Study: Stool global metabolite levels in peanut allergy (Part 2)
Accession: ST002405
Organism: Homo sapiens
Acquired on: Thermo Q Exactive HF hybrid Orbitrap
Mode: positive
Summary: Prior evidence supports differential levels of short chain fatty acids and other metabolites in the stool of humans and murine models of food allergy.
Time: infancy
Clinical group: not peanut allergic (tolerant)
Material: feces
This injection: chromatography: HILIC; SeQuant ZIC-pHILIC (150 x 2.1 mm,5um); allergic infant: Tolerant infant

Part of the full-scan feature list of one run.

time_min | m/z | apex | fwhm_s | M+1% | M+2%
6.04 | 208.596 | 2.4e5 | 17 | - | -
6.04 | 245.132 | 2.4e5 | 31 | - | -
6.04 | 223.120 | 2.4e5 | 15 | - | -
6.04 | 679.292 | 2.3e5 | 15 | 38 | -
6.04 | 214.091 | 2.3e5 | 26 | - | -
6.04 | 265.149 | 2.1e5 | 54 | - | -
6.04 | 207.070 | 1.9e5 | 14 | - | -
6.04 | 226.294 | 1.6e5 | 46 | - | -
6.04 | 353.184 | 1.5e5 | 6 | - | -
6.04 | 346.145 | 1.5e5 | 17 | - | -
6.04 | 220.138 | 1.5e5 | 10 | - | -
6.04 | 231.098 | 1.4e5 | 12 | - | -
6.04 | 166.050 | 1.2e5 | 14 | - | -
6.04 | 303.169 | 1.2e5 | 42 | - | -
6.07 | 236.104 | 2.3e5 | 28 | - | -
6.07 | 294.255 | 2.0e5 | 31 | - | -
6.07 | 271.139 | 1.5e5 | 21 | - | -
6.07 | 314.093 | 1.5e5 | 16 | - | -
6.07 | 208.065 | 1.4e5 | 15 | - | -
6.07 | 217.071 | 1.4e5 | 19 | - | -
6.10 | 346.141 | 1.3e5 | 15 | - | -
6.10 | 396.173 | 1.2e5 | 11 | - | -
6.10 | 435.255 | 1.2e5 | 12 | - | -
6.12 | 268.103 | 3.7e5 | 22 | - | -
6.12 | 353.169 | 3.3e5 | 31 | - | -
6.12 | 170.093 | 1.6e5 | 22 | - | -
6.12 | 132.102 | 1.5e5 | 10 | - | -
6.12 | 462.211 | 1.2e5 | 10 | - | -
6.14 | 209.129 | 2.2e5 | 23 | - | -
6.14 | 271.141 | 2.0e5 | 16 | - | -
6.14 | 196.097 | 1.7e5 | 14 | - | -
6.14 | 294.180 | 1.5e5 | 21 | - | -
6.14 | 297.144 | 1.3e5 | 73 | - | -
6.16 | 229.108 | 6.9e5 | 28 | - | -
6.16 | 198.589 | 4.1e5 | 22 | - | -
6.16 | 353.172 | 2.8e5 | 23 | - | -
6.16 | 295.167 | 2.5e5 | 39 | - | -
6.16 | 295.164 | 2.4e5 | 39 | - | -
6.16 | 226.108 | 1.5e5 | 8 | - | -
6.16 | 242.096 | 1.4e5 | 15 | - | -
